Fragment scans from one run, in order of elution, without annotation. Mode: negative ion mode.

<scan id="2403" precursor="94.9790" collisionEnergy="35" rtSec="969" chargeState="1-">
<mass_to_charge>94.9790 77.9678 76.9684</mass_to_charge>
<int>581 12 1000</int>
</scan>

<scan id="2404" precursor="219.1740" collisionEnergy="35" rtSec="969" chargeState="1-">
<mass_to_charge>219.2591 219.1741 219.0800</mass_to_charge>
<int>13 1000 9</int>
</scan>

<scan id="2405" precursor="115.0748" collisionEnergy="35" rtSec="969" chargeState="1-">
<mass_to_charge>115.0748 91.0959 71.0487 71.0123 68.9943 59.9839 50.9340</mass_to_charge>
<int>340 62 144 1000 95 119 48</int>
</scan>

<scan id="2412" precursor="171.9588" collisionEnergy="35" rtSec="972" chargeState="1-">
<mass_to_charge>154.9585 154.9458 111.0805 65.9946</mass_to_charge>
<int>409 1000 91 978</int>
</scan>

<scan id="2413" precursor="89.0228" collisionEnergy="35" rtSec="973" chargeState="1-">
<mass_to_charge>89.0228 73.0100 71.0122 59.0122</mass_to_charge>
<int>1000 44 54 39</int>
</scan>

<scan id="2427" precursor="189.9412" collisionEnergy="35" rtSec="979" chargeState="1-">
<mass_to_charge>189.9412 163.9623 162.9585 115.9667 114.9633 99.0410 82.9736 60.9871 59.9837 56.9943</mass_to_charge>
<int>1000 19 26 65 100 35 16 51 61 706</int>
</scan>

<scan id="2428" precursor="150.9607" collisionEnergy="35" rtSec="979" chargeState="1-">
<mass_to_charge>141.9165 139.9021 136.0151 135.1124 122.0366 60.9569</mass_to_charge>
<int>792 750 1000 723 835 778</int>
</scan>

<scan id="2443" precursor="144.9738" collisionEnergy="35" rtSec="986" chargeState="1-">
<mass_to_charge>100.9839 99.0414 60.9916 56.9943</mass_to_charge>
<int>189 11 146 1000</int>
</scan>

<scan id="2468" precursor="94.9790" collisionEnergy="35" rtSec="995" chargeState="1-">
<mass_to_charge>94.9789 76.9684</mass_to_charge>
<int>777 1000</int>
</scan>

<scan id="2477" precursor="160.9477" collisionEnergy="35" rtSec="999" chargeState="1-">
<mass_to_charge>120.9705 116.9579 72.9681 60.9916</mass_to_charge>
<int>12 139 650 1000</int>
</scan>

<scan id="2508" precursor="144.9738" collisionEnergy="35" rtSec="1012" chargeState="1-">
<mass_to_charge>100.9839 99.0411 60.9916 56.9943</mass_to_charge>
<int>177 17 143 1000</int>
</scan>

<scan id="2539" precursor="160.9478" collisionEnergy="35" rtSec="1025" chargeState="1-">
<mass_to_charge>116.9579 72.9681 60.9916</mass_to_charge>
<int>134 683 1000</int>
</scan>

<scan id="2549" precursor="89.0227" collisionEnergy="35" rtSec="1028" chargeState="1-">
<mass_to_charge>89.0228 73.0099 59.0124</mass_to_charge>
<int>1000 68 42</int>
</scan>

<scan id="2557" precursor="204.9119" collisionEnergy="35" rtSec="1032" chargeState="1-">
<mass_to_charge>204.9119 178.9325 130.9367 114.9633 82.9738 72.9682 59.9837 56.9943</mass_to_charge>
<int>1000 18 30 191 18 83 133 768</int>
</scan>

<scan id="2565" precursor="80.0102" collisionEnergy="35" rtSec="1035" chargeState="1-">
<mass_to_charge>59.6157 52.9437</mass_to_charge>
<int>1000 961</int>
</scan>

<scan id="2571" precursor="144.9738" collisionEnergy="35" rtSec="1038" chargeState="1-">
<mass_to_charge>100.9839 99.0411 60.9916 56.9943</mass_to_charge>
<int>188 33 152 1000</int>
</scan>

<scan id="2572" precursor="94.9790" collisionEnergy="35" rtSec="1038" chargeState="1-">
<mass_to_charge>94.9790 76.9684</mass_to_charge>
<int>597 1000</int>
</scan>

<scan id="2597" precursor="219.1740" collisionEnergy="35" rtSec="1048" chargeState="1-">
<mass_to_charge>219.1741 156.9117 60.9916</mass_to_charge>
<int>1000 5 24</int>
</scan>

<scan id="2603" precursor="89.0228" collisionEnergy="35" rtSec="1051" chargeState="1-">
<mass_to_charge>89.0228 73.0101 59.0123</mass_to_charge>
<int>1000 38 32</int>
</scan>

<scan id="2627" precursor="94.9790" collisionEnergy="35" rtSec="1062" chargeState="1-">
<mass_to_charge>94.9790 76.9684 58.9705</mass_to_charge>
<int>617 1000 10</int>
</scan>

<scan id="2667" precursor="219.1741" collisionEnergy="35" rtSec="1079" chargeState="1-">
<mass_to_charge>219.2625 219.2180 219.1741 219.0983</mass_to_charge>
<int>14 9 1000 8</int>
</scan>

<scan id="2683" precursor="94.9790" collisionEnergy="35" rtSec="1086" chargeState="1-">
<mass_to_charge>94.9790 76.9684</mass_to_charge>
<int>596 1000</int>
</scan>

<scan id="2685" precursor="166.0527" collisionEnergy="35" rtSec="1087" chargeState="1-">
<mass_to_charge>166.0527 140.9764 122.9659 122.0311 96.9866 80.9635 79.9557 68.9942 60.9916 56.9943</mass_to_charge>
<int>1000 317 684 13 18 26 351 206 212 73</int>
</scan>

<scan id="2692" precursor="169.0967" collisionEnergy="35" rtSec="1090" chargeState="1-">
<mass_to_charge>169.0973 152.1068 142.1224 125.0960 74.1015 74.0648 72.9464</mass_to_charge>
<int>1000 108 162 162 65 70 71</int>
</scan>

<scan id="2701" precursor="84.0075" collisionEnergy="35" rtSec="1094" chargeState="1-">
<mass_to_charge>74.4409 67.0707 65.1144 64.6075</mass_to_charge>
<int>939 895 1000 996</int>
</scan>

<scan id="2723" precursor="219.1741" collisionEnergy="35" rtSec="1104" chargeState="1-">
<mass_to_charge>219.2529 219.2195 219.1741 219.1309 219.1161 219.0835</mass_to_charge>
<int>10 6 1000 9 7 11</int>
</scan>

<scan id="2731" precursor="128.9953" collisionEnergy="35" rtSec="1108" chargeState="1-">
<mass_to_charge>128.9952 85.0275 80.9953 68.9942 59.9793 58.9924</mass_to_charge>
<int>1000 43 25 784 22 900</int>
</scan>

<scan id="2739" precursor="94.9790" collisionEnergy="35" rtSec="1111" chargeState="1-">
<mass_to_charge>94.9790 76.9684 76.9482 58.9703</mass_to_charge>
<int>604 1000 10 12</int>
</scan>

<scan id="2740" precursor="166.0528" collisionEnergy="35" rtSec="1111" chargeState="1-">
<mass_to_charge>166.0527 140.9764 122.9659 122.0314 96.9866 80.9635 79.9557 68.9942 60.9916 56.9943</mass_to_charge>
<int>1000 197 475 18 13 24 350 245 128 49</int>
</scan>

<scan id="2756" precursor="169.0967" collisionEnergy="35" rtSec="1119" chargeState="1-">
<mass_to_charge>169.0968 142.1225 125.0957 101.8672 66.0329</mass_to_charge>
<int>1000 214 118 76 58</int>
</scan>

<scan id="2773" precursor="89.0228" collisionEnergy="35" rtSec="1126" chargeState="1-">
<mass_to_charge>89.0228 73.0100 72.9914 71.0123</mass_to_charge>
<int>1000 37 22 40</int>
</scan>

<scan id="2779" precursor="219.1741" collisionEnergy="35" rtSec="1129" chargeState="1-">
<mass_to_charge>219.2586 219.2180 219.1741 219.1395 219.0987 219.0758</mass_to_charge>
<int>13 11 1000 9 8 5</int>
</scan>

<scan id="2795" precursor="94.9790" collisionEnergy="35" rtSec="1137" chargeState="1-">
<mass_to_charge>94.9790 76.9684 58.9703</mass_to_charge>
<int>612 1000 11</int>
</scan>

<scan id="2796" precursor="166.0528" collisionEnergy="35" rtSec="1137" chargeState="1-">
<mass_to_charge>166.0526 140.9763 122.9659 122.0309 80.9634 79.9557 68.9942 60.9916 59.9838 56.9942</mass_to_charge>
<int>1000 172 389 10 30 349 209 115 10 28</int>
</scan>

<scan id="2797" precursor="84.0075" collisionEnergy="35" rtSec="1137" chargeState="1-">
<mass_to_charge>75.4919 67.2565 65.1852 56.3875</mass_to_charge>
<int>1000 861 987 927</int>
</scan>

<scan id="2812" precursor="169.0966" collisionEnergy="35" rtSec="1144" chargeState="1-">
<mass_to_charge>169.0970 142.1226 125.0956</mass_to_charge>
<int>1000 177 167</int>
</scan>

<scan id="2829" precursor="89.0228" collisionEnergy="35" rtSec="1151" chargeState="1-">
<mass_to_charge>89.0228 73.0098 71.0125 63.0821</mass_to_charge>
<int>1000 34 28 24</int>
</scan>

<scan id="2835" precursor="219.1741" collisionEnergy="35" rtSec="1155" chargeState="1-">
<mass_to_charge>219.1742 94.9913</mass_to_charge>
<int>1000 5</int>
</scan>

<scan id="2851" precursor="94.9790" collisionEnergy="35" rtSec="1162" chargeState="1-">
<mass_to_charge>94.9790 76.9684 58.9703</mass_to_charge>
<int>601 1000 16</int>
</scan>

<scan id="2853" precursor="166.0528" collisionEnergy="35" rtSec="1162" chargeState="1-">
<mass_to_charge>166.0527 140.9764 122.9659 114.9629 96.9868 80.9634 79.9557 68.9942 60.9916 56.9943</mass_to_charge>
<int>1000 215 382 15 17 30 347 183 115 36</int>
</scan>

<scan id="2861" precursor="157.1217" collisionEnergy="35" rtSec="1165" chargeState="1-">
<mass_to_charge>157.1219 113.0594 99.1088 99.0721 98.0887 94.9793 74.8865 74.0233 69.8833 60.9915</mass_to_charge>
<int>1000 60 27 26 24 52 22 34 24 65</int>
</scan>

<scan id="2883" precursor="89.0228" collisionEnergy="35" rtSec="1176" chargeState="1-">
<mass_to_charge>89.0228 73.0099 71.0121 59.0123</mass_to_charge>
<int>1000 31 28 43</int>
</scan>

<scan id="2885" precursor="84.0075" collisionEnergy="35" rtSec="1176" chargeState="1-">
<mass_to_charge>63.3520</mass_to_charge>
<int>1000</int>
</scan>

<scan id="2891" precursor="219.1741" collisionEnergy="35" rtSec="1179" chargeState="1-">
<mass_to_charge>219.2536 219.2087 219.1741 219.1291 219.0819</mass_to_charge>
<int>11 13 1000 15 11</int>
</scan>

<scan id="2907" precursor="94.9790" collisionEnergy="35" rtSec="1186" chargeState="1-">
<mass_to_charge>94.9790 77.9679 76.9684 58.9704</mass_to_charge>
<int>617 10 1000 13</int>
</scan>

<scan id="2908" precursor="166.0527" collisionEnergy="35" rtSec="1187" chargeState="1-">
<mass_to_charge>166.0527 140.9764 122.9659 122.9269 122.0313 80.9636 79.9557 68.9942 60.9915 56.9943</mass_to_charge>
<int>1000 158 338 7 13 25 353 186 91 33</int>
</scan>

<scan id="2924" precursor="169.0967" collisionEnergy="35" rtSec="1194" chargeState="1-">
<mass_to_charge>169.0967 142.1220 125.0952 71.0124</mass_to_charge>
<int>1000 200 96 79</int>
</scan>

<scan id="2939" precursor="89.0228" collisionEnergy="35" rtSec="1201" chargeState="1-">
<mass_to_charge>89.0228 73.0100 71.0124 59.0123</mass_to_charge>
<int>1000 27 37 31</int>
</scan>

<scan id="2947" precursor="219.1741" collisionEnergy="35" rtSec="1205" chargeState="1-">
<mass_to_charge>219.1741 94.9912</mass_to_charge>
<int>1000 9</int>
</scan>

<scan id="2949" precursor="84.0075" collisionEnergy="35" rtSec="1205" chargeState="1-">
<mass_to_charge>59.0752 51.1799 50.2826</mass_to_charge>
<int>1000 950 843</int>
</scan>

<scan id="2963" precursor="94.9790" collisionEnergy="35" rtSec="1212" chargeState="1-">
<mass_to_charge>94.9790 77.9679 76.9886 76.9684 58.9704</mass_to_charge>
<int>617 11 14 1000 14</int>
</scan>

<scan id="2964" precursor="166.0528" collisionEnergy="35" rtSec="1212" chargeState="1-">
<mass_to_charge>166.0527 140.9765 136.0519 122.9659 122.0312 80.9634 79.9557 68.9942 60.9916 56.9941</mass_to_charge>
<int>1000 59 6 130 12 22 366 185 46 13</int>
</scan>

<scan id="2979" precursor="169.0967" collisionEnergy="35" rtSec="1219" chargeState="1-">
<mass_to_charge>169.0965 142.1223 125.0958 71.0122 63.0861</mass_to_charge>
<int>1000 185 167 71 63</int>
</scan>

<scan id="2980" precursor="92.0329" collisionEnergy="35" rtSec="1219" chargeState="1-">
<mass_to_charge>92.0329 77.9927 74.9892 73.0098 60.0182</mass_to_charge>
<int>1000 84 82 140 73</int>
</scan>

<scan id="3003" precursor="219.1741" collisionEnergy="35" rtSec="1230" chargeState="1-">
<mass_to_charge>219.1742 94.9912 60.9914</mass_to_charge>
<int>1000 5 5</int>
</scan>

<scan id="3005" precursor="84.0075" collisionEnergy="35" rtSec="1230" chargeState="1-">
<mass_to_charge>79.4017 61.1257 50.7756</mass_to_charge>
<int>1000 933 796</int>
</scan>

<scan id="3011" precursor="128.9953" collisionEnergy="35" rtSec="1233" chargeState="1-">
<mass_to_charge>128.9952 99.0458 85.0279 83.0539 80.9042 68.9942 61.9825 58.9923</mass_to_charge>
<int>1000 34 58 23 27 820 23 823</int>
</scan>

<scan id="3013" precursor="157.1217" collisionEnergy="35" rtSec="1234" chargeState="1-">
<mass_to_charge>157.1218 113.0591 96.9455 86.9127 78.9577 77.8920 60.9915</mass_to_charge>
<int>1000 41 20 20 32 21 26</int>
</scan>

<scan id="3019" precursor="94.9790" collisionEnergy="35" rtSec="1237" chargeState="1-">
<mass_to_charge>94.9790 76.9684 58.9703</mass_to_charge>
<int>658 1000 16</int>
</scan>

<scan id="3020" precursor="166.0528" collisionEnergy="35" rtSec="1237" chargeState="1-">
<mass_to_charge>166.0527 140.9765 122.9659 122.0314 80.9637 79.9557 68.9942 60.9916</mass_to_charge>
<int>1000 31 58 11 28 348 140 20</int>
</scan>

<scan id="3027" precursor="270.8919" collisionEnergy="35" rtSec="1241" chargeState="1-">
<mass_to_charge>270.8911 252.8795 247.8506 214.9255 150.9452 62.9945</mass_to_charge>
<int>1000 230 27 54 50 21</int>
</scan>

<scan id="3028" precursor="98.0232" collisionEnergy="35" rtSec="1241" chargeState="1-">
<mass_to_charge>98.0230 70.0281 68.9940</mass_to_charge>
<int>1000 45 78</int>
</scan>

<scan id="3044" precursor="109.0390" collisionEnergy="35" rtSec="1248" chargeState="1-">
<mass_to_charge>103.8577 92.4994 91.2439 84.5000 73.7830 70.8082 54.5856 51.6726 51.2415</mass_to_charge>
<int>783 848 1000 694 708 781 621 852 684</int>
</scan>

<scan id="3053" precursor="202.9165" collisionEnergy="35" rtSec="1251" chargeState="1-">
<mass_to_charge>130.9374 120.9705 114.9632 99.0410 93.9905 82.9735 72.9680 60.9916 59.9837 56.9943</mass_to_charge>
<int>21 87 229 43 14 20 83 16 202 1000</int>
</scan>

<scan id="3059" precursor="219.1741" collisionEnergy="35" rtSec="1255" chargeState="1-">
<mass_to_charge>219.1741 94.9912</mass_to_charge>
<int>1000 6</int>
</scan>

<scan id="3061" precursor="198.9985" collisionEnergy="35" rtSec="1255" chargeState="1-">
<mass_to_charge>154.9583 154.9145 146.9856 130.9911 129.0311 128.9951 78.9576 68.9942 60.9916 58.9923</mass_to_charge>
<int>88 47 138 18 19 1000 32 260 267 224</int>
</scan>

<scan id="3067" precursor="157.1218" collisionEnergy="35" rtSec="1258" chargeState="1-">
<mass_to_charge>157.1218 138.0648 114.0538 113.0590 78.9570 74.0231 60.9915</mass_to_charge>
<int>1000 22 26 50 35 26 28</int>
</scan>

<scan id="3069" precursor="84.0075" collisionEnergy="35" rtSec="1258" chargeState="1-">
<mass_to_charge>72.2510 59.4606 51.5403</mass_to_charge>
<int>1000 933 863</int>
</scan>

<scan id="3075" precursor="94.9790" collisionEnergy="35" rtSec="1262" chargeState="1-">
<mass_to_charge>94.9790 76.9684 58.9703</mass_to_charge>
<int>631 1000 18</int>
</scan>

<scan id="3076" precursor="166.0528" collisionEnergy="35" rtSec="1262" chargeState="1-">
<mass_to_charge>166.0526 140.9763 122.9658 122.0315 80.9637 79.9557 68.9942 60.9915 56.9943</mass_to_charge>
<int>1000 34 70 8 35 354 122 24 6</int>
</scan>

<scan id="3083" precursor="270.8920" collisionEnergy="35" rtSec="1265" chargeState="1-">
<mass_to_charge>270.8914 252.8796 245.7906 214.9238 166.0528</mass_to_charge>
<int>1000 199 27 49 45</int>
</scan>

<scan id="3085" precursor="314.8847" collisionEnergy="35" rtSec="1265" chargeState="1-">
<mass_to_charge>314.8848 296.8742 286.0133 278.8701 274.8920 169.0973 130.0397 91.1012 72.8907</mass_to_charge>
<int>451 1000 45 50 64 55 48 45 37</int>
</scan>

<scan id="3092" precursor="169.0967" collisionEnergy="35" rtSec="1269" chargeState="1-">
<mass_to_charge>169.0965 153.0900 142.1223 125.0954 74.8829 71.0124 63.0621 62.9953 57.9843</mass_to_charge>
<int>1000 71 101 174 47 68 50 58 46</int>
</scan>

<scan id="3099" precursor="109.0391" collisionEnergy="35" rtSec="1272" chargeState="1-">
<mass_to_charge>92.4395 91.2429 85.4480</mass_to_charge>
<int>437 1000 413</int>
</scan>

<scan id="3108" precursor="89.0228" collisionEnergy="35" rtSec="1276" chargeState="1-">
<mass_to_charge>89.0228 73.0100 59.9187</mass_to_charge>
<int>1000 37 18</int>
</scan>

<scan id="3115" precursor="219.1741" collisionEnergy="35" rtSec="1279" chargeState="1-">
<mass_to_charge>219.1741 78.9575</mass_to_charge>
<int>1000 6</int>
</scan>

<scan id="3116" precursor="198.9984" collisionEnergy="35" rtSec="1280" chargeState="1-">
<mass_to_charge>180.9555 154.9581 154.9146 146.9859 130.9907 128.9951 78.9574 68.9941 60.9916 58.9923</mass_to_charge>
<int>20 137 18 143 23 1000 78 285 38 229</int>
</scan>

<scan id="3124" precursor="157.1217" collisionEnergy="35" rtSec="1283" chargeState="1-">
<mass_to_charge>157.1219 146.8876 134.9716 113.0590 78.9574 56.9943</mass_to_charge>
<int>1000 24 66 54 34 21</int>
</scan>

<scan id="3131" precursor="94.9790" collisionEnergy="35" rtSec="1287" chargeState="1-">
<mass_to_charge>94.9789 76.9886 76.9684 58.9704</mass_to_charge>
<int>610 12 1000 20</int>
</scan>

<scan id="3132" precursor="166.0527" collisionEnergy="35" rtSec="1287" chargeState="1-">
<mass_to_charge>166.0526 140.9763 122.9658 122.0309 80.9635 79.9768 79.9557 68.9942 60.9916 56.9942</mass_to_charge>
<int>1000 44 85 6 31 6 345 111 23 7</int>
</scan>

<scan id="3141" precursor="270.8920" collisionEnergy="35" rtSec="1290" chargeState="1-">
<mass_to_charge>270.8915 252.8817 214.9236 166.0524</mass_to_charge>
<int>1000 218 67 61</int>
</scan>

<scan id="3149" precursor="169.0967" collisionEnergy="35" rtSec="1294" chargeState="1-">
<mass_to_charge>169.0965 152.1062 142.1222 125.0953 71.0121</mass_to_charge>
<int>1000 91 235 116 73</int>
</scan>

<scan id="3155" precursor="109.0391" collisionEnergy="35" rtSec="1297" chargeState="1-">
<mass_to_charge>100.8932 91.2443 91.2394 78.0470 68.0123 65.5038 55.2437 50.1270</mass_to_charge>
<int>593 1000 597 475 477 523 398 435</int>
</scan>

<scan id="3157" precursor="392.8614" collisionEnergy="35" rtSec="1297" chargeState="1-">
<mass_to_charge>392.8630 374.8509 356.8403 126.1665</mass_to_charge>
<int>441 1000 912 74</int>
</scan>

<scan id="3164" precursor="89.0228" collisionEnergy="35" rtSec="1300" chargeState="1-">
<mass_to_charge>89.0228 73.0099 71.0125 59.0122</mass_to_charge>
<int>1000 50 24 37</int>
</scan>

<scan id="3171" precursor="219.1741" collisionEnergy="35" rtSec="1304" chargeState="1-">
<mass_to_charge>219.2585 219.2180 219.1741 219.1394 219.0972</mass_to_charge>
<int>13 10 1000 11 6</int>
</scan>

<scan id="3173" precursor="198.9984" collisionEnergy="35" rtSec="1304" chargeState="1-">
<mass_to_charge>180.9548 180.9408 154.9582 146.9860 130.9911 128.9952 78.9575 68.9942 60.9915 58.9923</mass_to_charge>
<int>25 11 174 143 25 1000 87 261 11 205</int>
</scan>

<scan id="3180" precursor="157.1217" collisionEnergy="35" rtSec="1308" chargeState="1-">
<mass_to_charge>157.1217 134.9718 113.0592 83.0957 81.0317 78.9573 60.9914</mass_to_charge>
<int>1000 52 54 25 24 64 25</int>
</scan>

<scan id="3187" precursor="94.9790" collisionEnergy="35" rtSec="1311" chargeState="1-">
<mass_to_charge>94.9790 76.9684 58.9703</mass_to_charge>
<int>657 1000 20</int>
</scan>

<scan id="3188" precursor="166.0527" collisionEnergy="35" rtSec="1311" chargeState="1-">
<mass_to_charge>166.0526 140.9764 122.9658 122.0309 80.9636 79.9557 68.9941 60.9915 56.9943</mass_to_charge>
<int>1000 37 88 11 26 366 104 29 7</int>
</scan>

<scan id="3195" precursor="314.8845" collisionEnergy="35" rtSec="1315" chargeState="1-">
<mass_to_charge>314.8845 296.8740 274.8932 170.2957 87.8253 56.3647 50.1765</mass_to_charge>
<int>712 1000 108 33 27 24 24</int>
</scan>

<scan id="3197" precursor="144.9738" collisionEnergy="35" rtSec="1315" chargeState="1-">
<mass_to_charge>101.0590 100.9838 83.0485 60.9915 56.9943</mass_to_charge>
<int>136 177 59 126 1000</int>
</scan>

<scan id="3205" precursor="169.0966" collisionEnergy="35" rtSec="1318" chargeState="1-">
<mass_to_charge>169.0967 153.0908 142.1219 125.0954 96.8981</mass_to_charge>
<int>1000 94 195 134 70</int>
</scan>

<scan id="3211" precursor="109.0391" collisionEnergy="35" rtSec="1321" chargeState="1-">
<mass_to_charge>96.0634 91.2448 91.2400 85.9560 51.4246</mass_to_charge>
<int>722 983 1000 711 649</int>
</scan>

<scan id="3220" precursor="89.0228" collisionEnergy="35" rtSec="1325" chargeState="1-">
<mass_to_charge>89.0228 73.0098 71.0124 59.0123</mass_to_charge>
<int>1000 36 44 57</int>
</scan>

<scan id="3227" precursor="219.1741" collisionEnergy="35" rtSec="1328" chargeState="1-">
<mass_to_charge>219.1742 94.9915</mass_to_charge>
<int>1000 6</int>
</scan>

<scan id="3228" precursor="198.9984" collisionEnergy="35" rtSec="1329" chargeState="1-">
<mass_to_charge>195.8082 180.9549 154.9581 146.9859 130.9906 129.0366 128.9952 78.9574 68.9942 58.9923</mass_to_charge>
<int>13 28 179 138 30 16 1000 73 233 210</int>
</scan>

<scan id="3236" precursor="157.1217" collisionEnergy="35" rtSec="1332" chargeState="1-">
<mass_to_charge>157.1218 134.9713 113.0588 78.9573 71.8912 70.9369 59.0862</mass_to_charge>
<int>1000 73 41 71 23 20 22</int>
</scan>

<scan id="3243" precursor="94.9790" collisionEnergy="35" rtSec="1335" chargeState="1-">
<mass_to_charge>94.9790 76.9684 58.9704</mass_to_charge>
<int>637 1000 19</int>
</scan>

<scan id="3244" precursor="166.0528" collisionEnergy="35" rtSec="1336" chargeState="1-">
<mass_to_charge>166.0527 140.9764 122.9658 122.0309 80.9635 79.9557 68.9942 60.9915 56.9942</mass_to_charge>
<int>1000 43 96 8 35 355 100 23 8</int>
</scan>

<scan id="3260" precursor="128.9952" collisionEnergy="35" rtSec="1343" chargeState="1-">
<mass_to_charge>128.9952 85.0278 68.9942 58.9923</mass_to_charge>
<int>1000 50 724 740</int>
</scan>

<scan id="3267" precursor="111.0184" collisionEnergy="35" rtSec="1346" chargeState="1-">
<mass_to_charge>111.0185 95.1293 88.8965</mass_to_charge>
<int>1000 481 427</int>
</scan>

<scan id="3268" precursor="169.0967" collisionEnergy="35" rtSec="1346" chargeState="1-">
<mass_to_charge>169.0965 150.0390 142.1223 125.0956 81.9513 71.0121</mass_to_charge>
<int>1000 75 149 108 85 92</int>
</scan>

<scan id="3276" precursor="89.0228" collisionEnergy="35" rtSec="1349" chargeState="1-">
<mass_to_charge>89.0228 81.1173 75.9630 73.0098 72.9917 71.0122 59.0123</mass_to_charge>
<int>1000 25 25 33 23 58 38</int>
</scan>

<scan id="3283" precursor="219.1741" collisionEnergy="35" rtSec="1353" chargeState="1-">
<mass_to_charge>219.1742 94.9915</mass_to_charge>
<int>1000 5</int>
</scan>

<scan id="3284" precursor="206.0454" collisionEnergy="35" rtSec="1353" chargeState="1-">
<mass_to_charge>188.9375 167.0563 166.0528 162.9589 150.8340 122.9662 112.1430 80.9958 79.9558 56.9943</mass_to_charge>
<int>81 16 1000 46 16 17 13 15 62 43</int>
</scan>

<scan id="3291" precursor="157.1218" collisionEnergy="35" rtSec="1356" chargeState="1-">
<mass_to_charge>157.1218 140.1140 134.9713 113.0587 95.9345 78.9573</mass_to_charge>
<int>1000 26 57 30 26 39</int>
</scan>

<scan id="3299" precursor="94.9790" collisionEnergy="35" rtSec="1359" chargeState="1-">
<mass_to_charge>94.9790 76.9684</mass_to_charge>
<int>602 1000</int>
</scan>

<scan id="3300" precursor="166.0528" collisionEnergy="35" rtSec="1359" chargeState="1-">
<mass_to_charge>166.0527 140.9765 122.9658 122.0313 80.9635 79.9557 68.9942 60.9916 56.9943</mass_to_charge>
<int>1000 46 90 9 33 356 89 25 8</int>
</scan>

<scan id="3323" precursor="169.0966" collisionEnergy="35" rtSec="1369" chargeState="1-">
<mass_to_charge>169.0967 152.1057 125.0958 94.9695 71.0122</mass_to_charge>
<int>1000 70 154 56 127</int>
</scan>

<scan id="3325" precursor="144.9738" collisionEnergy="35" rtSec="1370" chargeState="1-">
<mass_to_charge>101.0591 100.9840 99.0411 89.1055 83.0486 60.9915 56.9943 51.0163</mass_to_charge>
<int>110 261 43 38 90 132 1000 28</int>
</scan>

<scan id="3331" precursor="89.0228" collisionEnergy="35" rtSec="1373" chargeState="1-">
<mass_to_charge>89.0228 73.0098 71.0122 69.0659 64.0640 59.8966</mass_to_charge>
<int>1000 45 56 23 20 19</int>
</scan>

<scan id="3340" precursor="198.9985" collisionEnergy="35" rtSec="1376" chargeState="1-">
<mass_to_charge>180.9562 180.9416 154.9580 146.9860 130.9910 128.9952 128.9569 78.9574 68.9942 58.9924</mass_to_charge>
<int>18 20 61 139 30 1000 19 17 268 202</int>
</scan>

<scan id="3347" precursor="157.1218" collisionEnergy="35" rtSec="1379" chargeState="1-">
<mass_to_charge>157.1218 143.9391 134.9713 113.0590 52.0130</mass_to_charge>
<int>1000 24 74 62 20</int>
</scan>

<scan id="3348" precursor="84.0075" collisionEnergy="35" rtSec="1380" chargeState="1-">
<mass_to_charge>74.5070 65.6286 61.0751 57.0783 55.6034 54.2236</mass_to_charge>
<int>984 1000 928 939 849 887</int>
</scan>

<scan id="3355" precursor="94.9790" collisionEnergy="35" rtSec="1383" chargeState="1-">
<mass_to_charge>94.9790 77.9680 76.9684</mass_to_charge>
<int>468 11 1000</int>
</scan>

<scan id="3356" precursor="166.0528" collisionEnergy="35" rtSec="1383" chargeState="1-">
<mass_to_charge>166.0527 140.9762 122.9662 122.0314 80.9636 79.9557 68.9942 60.9916</mass_to_charge>
<int>1000 19 31 5 30 353 75 11</int>
</scan>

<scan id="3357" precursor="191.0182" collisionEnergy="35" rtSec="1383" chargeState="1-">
<mass_to_charge>191.0179 173.0078 167.0982 129.0174 112.0103 111.0072 87.0072 86.0310 85.0279 57.0332</mass_to_charge>
<int>74 31 27 38 77 1000 518 33 307 46</int>
</scan>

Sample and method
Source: Mus musculus
Instrument: Thermo Q Exactive Orbitrap
This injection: material: maternal serum; health: diabetic pregnancy (hyperglycemic); time: embryonic day 12; genotype: Akita diabetic dam; treatment: 13C-glucose infusion of dam for 3 hours
Study: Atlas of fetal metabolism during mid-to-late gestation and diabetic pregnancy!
